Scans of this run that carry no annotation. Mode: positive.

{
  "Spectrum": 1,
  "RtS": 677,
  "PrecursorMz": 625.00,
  "peakList": [[98.962,21],[100.076,15],[124.088,12],[201.047,27],[270.281,19],[278.192,8],[279.095,31],[290.192,9],[301.077,8],[306.280,12],[310.254,9],[318.279,10],[344.331,13],[376.319,25],[379.163,10],[385.179,100],[386.183,19],[399.310,12],[420.357,22],[443.334,22],[487.360,13],[531.387,9]]
}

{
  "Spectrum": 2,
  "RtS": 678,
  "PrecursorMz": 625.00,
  "peakList": [[98.962,17],[100.077,16],[124.087,11],[201.047,24],[270.280,12],[279.094,28],[290.192,11],[292.206,8],[301.077,9],[306.281,12],[310.253,8],[318.280,12],[344.332,17],[376.319,35],[385.179,100],[386.183,20],[397.134,8],[399.308,10],[420.357,24],[443.333,21],[487.361,15],[531.388,8]]
}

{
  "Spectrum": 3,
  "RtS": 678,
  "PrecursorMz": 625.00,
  "peakList": [[98.962,21],[100.076,18],[124.088,11],[201.047,26],[270.280,11],[279.095,30],[290.191,11],[306.280,12],[318.281,13],[344.332,20],[376.319,44],[377.324,11],[385.179,100],[386.182,19],[397.135,10],[399.310,12],[420.357,21],[427.305,11],[429.262,10],[443.333,25],[487.361,14],[531.387,10]]
}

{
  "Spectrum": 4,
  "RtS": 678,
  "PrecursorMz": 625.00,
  "peakList": [[98.962,22],[100.076,17],[124.087,12],[201.047,33],[279.095,36],[290.191,14],[306.281,13],[310.254,11],[318.279,11],[344.332,21],[376.319,44],[377.322,11],[385.179,100],[386.183,20],[399.310,13],[420.356,15],[427.247,13],[427.306,15],[429.262,12],[443.333,24],[487.362,14],[531.390,10]]
}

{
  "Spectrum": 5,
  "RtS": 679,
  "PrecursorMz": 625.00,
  "peakList": [[98.962,21],[100.076,17],[124.087,12],[201.047,32],[279.095,34],[290.191,12],[301.142,14],[306.280,12],[310.253,11],[318.280,11],[344.332,21],[376.319,33],[385.179,100],[386.183,18],[399.311,15],[427.247,21],[427.304,24],[429.262,17],[443.332,23],[487.361,15],[512.432,13],[612.425,13]]
}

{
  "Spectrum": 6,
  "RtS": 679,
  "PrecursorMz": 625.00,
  "peakList": [[98.962,20],[100.076,18],[124.087,13],[201.047,30],[279.096,38],[290.191,14],[301.077,11],[301.142,20],[310.255,12],[318.280,14],[344.332,21],[376.319,27],[385.179,100],[386.181,19],[399.309,14],[427.246,32],[427.304,37],[429.261,13],[443.332,24],[487.360,16],[531.388,11],[612.427,14]]
}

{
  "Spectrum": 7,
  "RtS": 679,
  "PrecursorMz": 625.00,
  "peakList": [[98.961,22],[100.076,19],[124.088,14],[201.047,36],[270.281,13],[279.095,39],[290.191,15],[301.143,25],[306.280,14],[310.254,13],[318.280,15],[344.332,20],[376.319,16],[385.179,100],[386.182,18],[399.310,14],[427.246,38],[427.303,54],[443.333,26],[471.332,17],[487.360,17],[612.426,16]]
}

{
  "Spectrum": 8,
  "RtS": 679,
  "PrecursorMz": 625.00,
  "peakList": [[98.962,26],[100.076,23],[124.087,16],[201.047,39],[270.280,14],[279.095,39],[290.192,13],[301.142,24],[306.281,15],[310.253,15],[318.281,16],[344.332,16],[385.179,100],[386.182,18],[399.309,17],[427.246,36],[427.304,71],[428.308,18],[443.335,24],[471.331,31],[487.361,21],[612.428,13]]
}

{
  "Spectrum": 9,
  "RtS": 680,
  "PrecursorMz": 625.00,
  "peakList": [[98.962,29],[100.076,26],[124.088,17],[201.047,38],[270.279,14],[279.095,45],[301.142,18],[306.281,17],[310.255,16],[318.279,17],[344.330,14],[385.179,100],[386.183,20],[399.309,18],[427.246,31],[427.304,75],[428.307,17],[443.335,26],[471.330,58],[472.334,14],[487.359,20],[612.427,13]]
}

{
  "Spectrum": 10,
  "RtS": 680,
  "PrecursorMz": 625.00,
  "peakList": [[98.962,29],[100.076,27],[124.088,17],[201.048,49],[279.095,50],[306.280,18],[310.253,16],[318.280,16],[325.270,15],[369.298,21],[385.180,96],[386.183,18],[399.308,19],[427.246,22],[427.304,69],[428.306,15],[443.335,29],[471.330,100],[472.334,24],[473.341,16],[487.361,23],[538.520,16]]
}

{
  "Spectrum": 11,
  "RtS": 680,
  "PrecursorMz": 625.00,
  "peakList": [[98.962,18],[100.076,17],[124.087,13],[201.048,26],[279.095,32],[306.280,12],[310.255,10],[318.281,11],[325.269,12],[369.299,27],[376.319,16],[385.179,59],[386.183,10],[399.312,14],[427.303,34],[443.334,20],[471.331,100],[472.335,25],[473.343,14],[487.361,15],[515.357,19],[538.523,10]]
}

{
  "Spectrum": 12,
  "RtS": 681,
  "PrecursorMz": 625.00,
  "peakList": [[98.962,18],[100.076,14],[124.087,11],[201.047,24],[279.095,29],[306.279,11],[318.279,9],[325.270,10],[369.299,33],[376.319,23],[385.180,47],[399.309,12],[413.324,14],[427.304,18],[437.364,10],[443.335,18],[471.330,100],[472.334,25],[473.340,17],[481.315,11],[487.361,13],[515.356,26]]
}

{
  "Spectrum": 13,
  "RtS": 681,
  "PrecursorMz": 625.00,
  "peakList": [[98.961,16],[100.076,14],[124.087,11],[201.047,26],[279.095,27],[284.295,11],[306.281,11],[325.271,11],[369.299,45],[376.319,33],[385.179,41],[399.309,12],[413.324,24],[443.334,15],[457.351,10],[471.330,100],[472.334,23],[473.340,26],[481.315,13],[487.361,11],[515.356,43],[516.360,12]]
}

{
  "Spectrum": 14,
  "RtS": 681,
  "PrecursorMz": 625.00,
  "peakList": [[98.962,20],[100.076,17],[201.047,28],[279.094,31],[284.296,18],[306.280,14],[369.299,68],[376.319,42],[385.179,42],[413.324,49],[443.334,17],[457.350,21],[471.330,100],[472.335,26],[473.340,55],[474.344,14],[475.340,17],[481.315,17],[501.375,14],[515.356,73],[516.359,20],[559.384,24]]
}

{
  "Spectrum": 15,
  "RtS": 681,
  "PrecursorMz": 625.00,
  "peakList": [[98.962,19],[100.076,17],[201.047,28],[279.095,32],[284.295,21],[369.298,80],[370.302,17],[376.319,41],[385.179,37],[413.324,71],[414.328,16],[443.334,18],[457.350,36],[471.330,72],[472.333,19],[473.339,100],[474.343,28],[475.338,31],[501.374,21],[515.356,98],[516.359,26],[559.382,46]]
}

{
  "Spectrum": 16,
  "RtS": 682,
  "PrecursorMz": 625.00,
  "peakList": [[98.962,13],[201.047,18],[279.094,21],[284.295,15],[369.298,48],[376.319,21],[385.180,20],[413.324,60],[414.327,12],[443.335,12],[457.349,39],[471.330,27],[473.340,100],[474.344,28],[475.338,33],[501.376,21],[515.356,63],[516.359,17],[545.402,12],[559.382,46],[560.386,13],[603.408,17]]
}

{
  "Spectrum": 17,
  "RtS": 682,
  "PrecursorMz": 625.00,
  "peakList": [[201.048,12],[214.217,16],[279.094,13],[284.296,13],[369.299,36],[376.319,10],[385.179,13],[413.325,52],[414.328,11],[457.350,40],[471.330,10],[473.341,100],[474.344,27],[475.338,35],[501.376,21],[515.356,44],[516.359,11],[545.402,13],[559.383,46],[560.386,14],[589.428,10],[603.409,21]]
}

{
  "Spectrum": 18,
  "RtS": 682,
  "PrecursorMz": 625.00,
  "peakList": [[201.047,11],[214.217,23],[279.094,12],[284.296,12],[296.296,12],[369.299,28],[385.180,9],[413.325,50],[414.328,12],[457.351,46],[458.354,10],[473.340,100],[474.344,27],[475.339,35],[501.377,26],[515.356,28],[545.403,16],[559.383,46],[560.386,13],[589.430,13],[603.409,27],[604.413,9]]
}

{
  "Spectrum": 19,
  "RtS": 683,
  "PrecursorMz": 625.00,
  "peakList": [[201.048,12],[214.217,31],[279.095,13],[284.296,13],[296.296,16],[369.299,26],[385.180,9],[413.324,53],[414.327,12],[457.351,56],[458.355,13],[473.340,100],[474.344,28],[475.339,34],[501.376,33],[515.356,18],[545.403,20],[559.383,47],[560.386,13],[589.431,14],[603.409,37],[604.414,11]]
}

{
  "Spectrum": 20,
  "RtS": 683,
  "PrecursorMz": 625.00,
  "peakList": [[201.048,14],[214.217,39],[279.095,15],[284.295,11],[296.296,21],[369.298,27],[385.180,11],[413.324,58],[414.328,12],[457.351,69],[458.355,16],[473.340,100],[474.344,26],[475.338,33],[501.376,42],[502.381,11],[545.403,24],[559.383,42],[560.386,12],[589.429,17],[603.409,47],[604.412,14]]
}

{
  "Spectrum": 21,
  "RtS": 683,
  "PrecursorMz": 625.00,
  "peakList": [[133.087,13],[201.047,16],[214.217,44],[279.096,20],[296.296,23],[369.298,32],[385.179,12],[413.324,69],[414.327,14],[443.334,12],[457.350,87],[458.353,20],[473.340,100],[474.343,28],[475.338,32],[501.377,57],[502.381,15],[545.403,32],[559.382,36],[589.429,20],[603.408,57],[604.412,18]]
}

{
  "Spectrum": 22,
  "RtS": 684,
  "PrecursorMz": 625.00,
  "peakList": [[133.087,14],[201.047,20],[214.217,37],[278.101,14],[279.095,24],[296.296,21],[369.298,34],[385.179,13],[413.325,76],[414.327,17],[457.350,100],[458.354,23],[473.340,78],[474.343,20],[475.338,26],[501.377,61],[502.381,16],[545.403,36],[559.382,26],[589.429,24],[603.409,49],[604.412,14]]
}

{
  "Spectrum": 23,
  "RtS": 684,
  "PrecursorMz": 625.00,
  "peakList": [[98.962,15],[133.087,13],[201.047,22],[214.217,22],[278.101,19],[279.095,28],[290.191,13],[369.298,36],[385.178,14],[413.324,72],[414.328,16],[443.333,15],[457.351,100],[458.353,23],[473.340,57],[474.343,14],[475.337,18],[501.377,66],[502.381,16],[545.403,36],[589.429,26],[603.409,35]]
}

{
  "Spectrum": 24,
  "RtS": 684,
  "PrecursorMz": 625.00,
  "peakList": [[98.962,15],[100.076,15],[133.086,13],[201.047,25],[214.217,14],[278.101,26],[279.096,32],[290.191,15],[369.298,41],[385.180,12],[413.324,68],[414.328,16],[443.335,17],[457.351,100],[458.353,23],[473.340,42],[475.340,14],[501.377,64],[502.380,17],[545.403,37],[589.429,24],[603.410,21]]
}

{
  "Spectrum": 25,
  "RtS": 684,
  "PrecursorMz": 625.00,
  "peakList": [[98.962,16],[100.077,16],[133.086,13],[201.047,29],[278.100,27],[279.096,37],[290.191,23],[327.143,12],[369.299,54],[385.180,14],[399.310,13],[413.324,75],[414.328,17],[439.267,30],[443.335,17],[457.350,100],[458.353,23],[473.340,33],[501.376,62],[502.381,16],[545.403,38],[589.430,23]]
}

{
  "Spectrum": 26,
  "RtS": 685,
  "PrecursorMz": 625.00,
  "peakList": [[98.962,18],[100.076,17],[133.087,14],[201.047,26],[278.101,30],[279.095,34],[290.192,28],[327.142,27],[369.298,62],[385.180,14],[413.325,83],[414.328,18],[439.267,71],[440.271,17],[443.333,20],[457.351,100],[458.355,25],[473.340,29],[501.377,64],[502.380,16],[545.404,37],[589.428,24]]
}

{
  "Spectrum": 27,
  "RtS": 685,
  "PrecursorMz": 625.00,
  "peakList": [[98.962,13],[100.077,12],[133.087,11],[201.047,20],[278.100,19],[279.095,28],[290.191,25],[327.142,36],[369.298,50],[370.303,10],[413.324,70],[414.328,17],[439.267,100],[440.271,23],[443.333,15],[457.351,79],[458.354,17],[473.340,17],[501.378,47],[502.381,11],[545.403,26],[589.429,19]]
}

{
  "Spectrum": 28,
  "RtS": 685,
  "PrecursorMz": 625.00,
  "peakList": [[98.962,9],[100.076,8],[133.087,8],[201.047,14],[278.100,8],[279.096,16],[290.191,16],[327.142,34],[369.299,33],[370.303,7],[413.324,49],[414.328,12],[439.268,100],[440.271,23],[443.333,10],[457.350,51],[458.355,13],[473.341,8],[501.377,30],[502.381,7],[545.404,18],[589.431,14]]
}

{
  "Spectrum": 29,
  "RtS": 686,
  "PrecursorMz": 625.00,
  "peakList": [[98.962,6],[100.076,6],[133.086,5],[201.047,9],[279.095,10],[290.192,11],[327.142,33],[369.298,21],[413.324,40],[414.328,9],[425.289,6],[439.268,100],[440.271,24],[441.277,5],[443.333,7],[457.350,41],[458.354,11],[473.339,6],[501.377,25],[502.380,6],[545.403,15],[589.429,11]]
}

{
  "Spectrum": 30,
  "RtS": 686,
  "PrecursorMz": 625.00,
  "peakList": [[98.962,5],[100.076,5],[133.087,5],[201.047,7],[279.094,8],[290.191,9],[327.142,28],[328.145,4],[369.298,17],[413.324,33],[414.328,8],[425.288,6],[439.267,100],[440.271,23],[441.277,5],[443.334,5],[457.351,36],[458.354,8],[501.377,20],[502.380,5],[545.403,13],[589.430,9]]
}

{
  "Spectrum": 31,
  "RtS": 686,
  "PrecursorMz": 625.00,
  "peakList": [[98.962,4],[100.076,4],[133.087,3],[201.047,6],[279.096,6],[290.192,6],[327.143,24],[328.146,3],[369.299,12],[413.324,27],[414.328,6],[425.288,6],[439.268,100],[440.272,23],[441.274,4],[443.334,4],[457.351,32],[458.353,7],[501.377,18],[502.381,5],[545.404,11],[589.429,8]]
}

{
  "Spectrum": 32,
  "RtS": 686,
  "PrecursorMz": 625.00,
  "peakList": [[98.962,3],[133.087,3],[201.047,5],[279.095,4],[290.191,4],[327.142,20],[369.298,9],[413.325,23],[414.328,5],[425.288,8],[439.268,100],[439.480,3],[440.271,23],[441.275,4],[443.333,3],[457.351,26],[458.354,6],[501.377,16],[502.381,4],[525.349,3],[545.404,10],[589.430,7]]
}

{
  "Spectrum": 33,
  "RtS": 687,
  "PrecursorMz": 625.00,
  "peakList": [[201.048,4],[279.094,4],[290.192,3],[327.142,17],[369.298,6],[383.205,3],[413.325,18],[414.327,4],[425.288,14],[426.292,3],[439.267,100],[439.479,3],[440.271,22],[441.275,4],[443.334,3],[457.350,21],[458.354,5],[501.376,14],[502.380,3],[525.350,3],[545.404,9],[589.429,6]]
}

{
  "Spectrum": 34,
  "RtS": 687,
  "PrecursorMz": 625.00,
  "peakList": [[201.047,4],[279.094,4],[327.142,14],[369.298,5],[383.205,3],[411.362,4],[413.325,15],[414.327,4],[425.288,30],[426.291,7],[439.267,100],[439.479,3],[440.271,23],[441.273,4],[443.335,3],[457.350,19],[458.354,5],[501.376,13],[502.380,3],[525.350,3],[545.403,7],[589.429,5]]
}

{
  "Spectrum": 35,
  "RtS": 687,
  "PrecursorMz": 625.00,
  "peakList": [[171.139,3],[201.047,4],[279.094,4],[327.142,13],[369.298,4],[411.362,5],[413.324,14],[414.328,3],[425.288,74],[426.291,17],[427.295,3],[439.267,100],[439.480,3],[440.271,23],[441.274,4],[457.351,19],[458.354,4],[501.376,12],[502.379,3],[525.351,3],[545.404,7],[589.430,5]]
}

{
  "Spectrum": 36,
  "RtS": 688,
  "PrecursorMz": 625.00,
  "peakList": [[171.138,4],[201.047,2],[279.095,3],[327.143,7],[369.299,2],[411.363,3],[413.325,8],[425.289,100],[425.497,4],[426.292,25],[427.295,4],[439.268,57],[440.271,13],[441.274,3],[457.351,11],[458.354,3],[501.377,8],[502.381,2],[525.351,2],[545.404,4],[589.430,3]]
}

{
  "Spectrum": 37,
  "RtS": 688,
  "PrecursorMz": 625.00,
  "peakList": [[171.139,7],[327.142,4],[411.363,2],[413.325,5],[425.289,100],[426.293,23],[427.291,2],[439.267,30],[440.271,7],[457.350,8],[501.377,6],[545.403,3]]
}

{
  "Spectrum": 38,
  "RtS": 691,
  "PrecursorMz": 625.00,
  "peakList": [[98.962,3],[100.076,2],[171.139,4],[201.047,4],[276.176,3],[279.095,4],[325.272,2],[344.331,2],[369.298,11],[370.301,2],[413.325,6],[425.288,100],[425.497,3],[426.292,22],[427.294,3],[429.263,3],[443.336,3],[457.349,6],[501.373,5],[525.351,7],[525.853,4],[545.403,2]]
}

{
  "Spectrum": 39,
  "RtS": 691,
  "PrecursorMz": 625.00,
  "peakList": [[98.962,6],[100.076,6],[124.087,4],[133.087,5],[201.047,10],[276.175,6],[279.094,10],[325.271,4],[344.332,5],[369.299,35],[370.302,7],[413.324,19],[425.288,100],[426.291,22],[443.335,7],[457.349,17],[458.352,4],[501.373,12],[525.351,17],[525.852,9],[545.404,7],[589.432,6]]
}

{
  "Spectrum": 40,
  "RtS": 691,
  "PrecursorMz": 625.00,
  "peakList": [[98.962,16],[100.077,15],[201.047,23],[276.175,11],[279.094,24],[344.331,12],[369.298,100],[370.302,21],[381.261,11],[413.324,61],[414.328,14],[425.288,91],[426.291,19],[443.335,15],[457.349,47],[458.353,12],[487.359,11],[501.374,32],[525.350,40],[525.853,22],[545.403,21],[589.429,26]]
}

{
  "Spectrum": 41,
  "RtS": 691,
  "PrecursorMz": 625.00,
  "peakList": [[98.962,14],[100.077,14],[133.087,13],[201.047,23],[279.095,24],[344.332,10],[369.298,100],[370.302,20],[381.262,19],[413.325,82],[414.329,20],[425.288,43],[443.335,13],[457.350,61],[458.353,14],[501.375,41],[502.378,11],[525.351,40],[525.853,20],[545.403,29],[589.429,36],[590.432,12]]
}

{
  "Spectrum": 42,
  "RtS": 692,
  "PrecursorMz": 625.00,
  "peakList": [[98.962,14],[100.076,13],[133.087,14],[201.047,22],[260.145,12],[279.095,23],[369.298,84],[370.302,18],[381.262,31],[413.325,100],[414.328,23],[425.289,29],[443.335,14],[457.350,73],[458.354,19],[501.376,54],[502.380,12],[525.351,37],[525.852,20],[545.403,44],[589.429,48],[590.434,17]]
}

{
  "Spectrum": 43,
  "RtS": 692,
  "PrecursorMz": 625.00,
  "peakList": [[98.962,12],[100.076,12],[133.086,12],[201.047,19],[279.095,25],[369.298,58],[370.302,12],[381.262,37],[413.325,100],[414.328,23],[425.288,19],[443.335,12],[457.350,86],[458.353,20],[501.377,61],[502.379,15],[525.351,34],[525.852,18],[545.403,52],[546.407,14],[589.430,54],[590.433,17]]
}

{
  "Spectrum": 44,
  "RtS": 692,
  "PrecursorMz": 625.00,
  "peakList": [[98.962,11],[100.076,10],[133.087,12],[201.047,20],[260.144,10],[279.095,22],[369.299,41],[381.262,42],[413.324,100],[414.328,22],[425.289,16],[443.334,10],[457.351,93],[458.354,22],[501.377,70],[502.380,18],[525.350,27],[525.852,17],[545.404,62],[546.406,17],[589.430,57],[590.434,20]]
}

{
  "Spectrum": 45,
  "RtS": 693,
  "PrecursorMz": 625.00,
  "peakList": [[98.962,12],[100.076,12],[124.088,9],[133.087,12],[201.048,21],[279.095,23],[369.298,28],[381.262,38],[413.325,90],[414.328,21],[425.288,14],[443.333,13],[457.351,100],[458.354,25],[501.377,82],[502.381,22],[525.350,30],[525.853,16],[545.404,61],[546.406,17],[589.430,53],[590.433,17]]
}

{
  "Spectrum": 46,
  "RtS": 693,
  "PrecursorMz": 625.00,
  "peakList": [[98.962,13],[100.076,13],[201.047,23],[279.094,24],[284.296,15],[369.298,22],[381.262,34],[413.324,79],[414.327,17],[425.288,14],[443.333,12],[457.350,100],[458.354,25],[487.360,9],[501.377,82],[502.380,23],[525.351,28],[525.853,17],[545.403,64],[546.407,18],[589.430,47],[590.435,14]]
}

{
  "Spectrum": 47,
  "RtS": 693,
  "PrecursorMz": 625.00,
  "peakList": [[98.962,13],[100.076,14],[124.087,11],[201.047,24],[270.280,10],[279.095,27],[284.296,41],[369.298,18],[381.262,26],[413.324,67],[414.327,14],[425.289,14],[443.333,15],[457.351,100],[458.354,25],[501.377,81],[502.381,21],[525.351,35],[525.852,17],[545.404,60],[546.407,16],[589.429,36]]
}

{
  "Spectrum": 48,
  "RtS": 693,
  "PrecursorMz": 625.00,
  "peakList": [[98.962,19],[100.076,20],[201.047,35],[270.280,20],[279.094,39],[284.296,99],[285.298,17],[369.298,20],[381.261,18],[413.324,63],[414.327,15],[425.287,15],[443.333,21],[457.350,100],[458.354,20],[501.376,81],[502.380,20],[525.350,45],[525.852,23],[545.403,56],[566.623,19],[589.429,30]]
}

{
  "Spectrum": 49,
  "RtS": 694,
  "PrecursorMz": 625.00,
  "peakList": [[98.962,12],[100.076,12],[124.088,9],[201.047,22],[270.280,16],[279.094,23],[284.296,100],[285.299,19],[369.299,11],[413.324,28],[425.287,9],[443.331,12],[457.350,44],[458.356,11],[487.360,8],[501.377,34],[502.379,8],[525.350,25],[525.851,14],[545.403,23],[566.625,15],[589.430,12]]
}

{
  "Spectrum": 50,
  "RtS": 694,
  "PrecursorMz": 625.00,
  "peakList": [[98.962,10],[100.076,9],[124.087,7],[201.048,17],[270.280,15],[279.094,18],[284.296,100],[285.299,19],[369.299,7],[399.308,5],[413.325,17],[425.289,6],[443.331,9],[457.351,24],[458.355,5],[487.361,5],[501.376,18],[525.351,19],[525.852,9],[545.404,11],[566.625,13],[589.429,6]]
}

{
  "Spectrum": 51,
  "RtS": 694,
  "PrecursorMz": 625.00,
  "peakList": [[98.962,8],[100.077,9],[124.087,6],[201.047,15],[270.280,13],[279.094,18],[284.296,100],[285.299,19],[301.076,5],[369.298,6],[399.309,4],[413.325,12],[425.287,4],[443.333,10],[457.291,5],[457.350,16],[487.361,5],[501.377,12],[525.350,16],[525.853,7],[545.402,7],[566.624,12]]
}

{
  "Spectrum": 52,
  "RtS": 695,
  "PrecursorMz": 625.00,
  "peakList": [[98.962,9],[100.076,9],[124.088,7],[201.047,14],[270.280,10],[279.094,16],[284.296,100],[285.299,19],[292.207,5],[320.297,5],[369.299,8],[413.324,13],[425.287,5],[443.332,10],[457.349,16],[487.360,6],[501.377,9],[525.350,16],[525.851,8],[545.403,6],[566.623,15],[567.628,7]]
}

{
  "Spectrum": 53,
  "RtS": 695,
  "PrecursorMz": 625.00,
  "peakList": [[98.962,11],[100.076,13],[124.088,10],[201.047,23],[270.279,10],[279.095,25],[284.296,100],[285.299,19],[301.077,7],[369.299,11],[413.324,17],[425.286,8],[443.334,14],[457.294,8],[457.349,20],[487.360,9],[501.377,13],[525.350,19],[525.852,11],[545.404,8],[566.623,29],[567.629,12]]
}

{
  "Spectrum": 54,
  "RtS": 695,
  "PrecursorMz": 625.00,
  "peakList": [[98.962,20],[100.076,21],[124.088,15],[201.047,36],[279.094,35],[284.296,100],[285.299,19],[301.077,13],[369.297,16],[399.310,12],[413.324,27],[425.288,12],[443.333,23],[457.293,11],[457.350,31],[487.362,15],[501.375,18],[525.349,32],[525.852,14],[566.625,55],[567.627,19],[612.558,17]]
}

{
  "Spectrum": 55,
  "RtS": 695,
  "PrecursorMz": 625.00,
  "peakList": [[98.962,32],[100.076,34],[124.088,25],[201.047,64],[279.094,62],[283.264,24],[284.295,84],[301.075,21],[320.295,19],[369.298,27],[399.308,21],[413.324,47],[443.332,37],[457.349,47],[487.361,24],[501.376,33],[509.347,20],[525.349,41],[525.852,22],[566.623,100],[567.627,37],[612.556,36]]
}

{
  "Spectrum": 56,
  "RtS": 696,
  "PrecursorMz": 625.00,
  "peakList": [[98.962,28],[100.076,31],[124.087,22],[201.047,51],[279.095,60],[282.222,31],[283.264,22],[284.296,40],[301.078,25],[369.299,23],[399.308,20],[413.325,42],[443.335,35],[457.293,26],[457.351,45],[466.536,32],[487.361,24],[501.377,28],[525.349,31],[566.624,100],[567.628,39],[612.558,35]]
}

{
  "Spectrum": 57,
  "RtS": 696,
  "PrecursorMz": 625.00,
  "peakList": [[98.962,37],[100.077,39],[124.087,29],[201.047,59],[279.095,60],[282.222,73],[313.169,40],[369.297,28],[413.324,46],[443.331,49],[457.293,33],[457.350,50],[466.535,59],[479.265,26],[481.330,27],[487.360,30],[501.375,32],[525.351,30],[545.274,25],[566.624,100],[567.628,38],[612.557,35]]
}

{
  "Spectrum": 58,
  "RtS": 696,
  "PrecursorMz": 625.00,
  "peakList": [[98.963,28],[100.076,30],[134.097,34],[201.047,50],[279.094,56],[282.222,100],[283.225,22],[301.076,28],[313.168,38],[315.162,19],[359.221,25],[413.324,33],[443.330,36],[457.293,27],[457.351,34],[466.535,46],[481.329,28],[487.360,21],[501.375,23],[545.274,27],[566.624,63],[567.628,22]]
}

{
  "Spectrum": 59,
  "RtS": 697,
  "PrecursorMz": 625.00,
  "peakList": [[98.962,20],[100.076,16],[134.097,33],[201.047,33],[279.095,33],[282.223,100],[283.225,22],[301.078,16],[301.212,16],[313.168,33],[359.219,23],[413.324,22],[443.329,29],[457.293,20],[457.348,18],[466.536,30],[481.329,23],[487.359,15],[503.312,20],[545.276,21],[566.624,34],[623.379,22]]
}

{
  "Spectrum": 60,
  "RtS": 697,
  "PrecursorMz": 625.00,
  "peakList": [[98.962,15],[100.076,12],[134.097,31],[201.047,24],[279.094,26],[282.223,100],[283.226,21],[301.212,13],[313.168,31],[315.163,14],[359.220,15],[413.325,15],[443.326,29],[457.293,16],[457.349,16],[466.535,22],[481.329,28],[483.367,12],[503.312,34],[545.275,22],[566.624,22],[623.377,21]]
}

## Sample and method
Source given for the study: cover crops
Material: root exudate
Setting: hydroponic
Method: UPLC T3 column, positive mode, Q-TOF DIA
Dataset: CoverCrop RootExudates LCMS/MS DIA
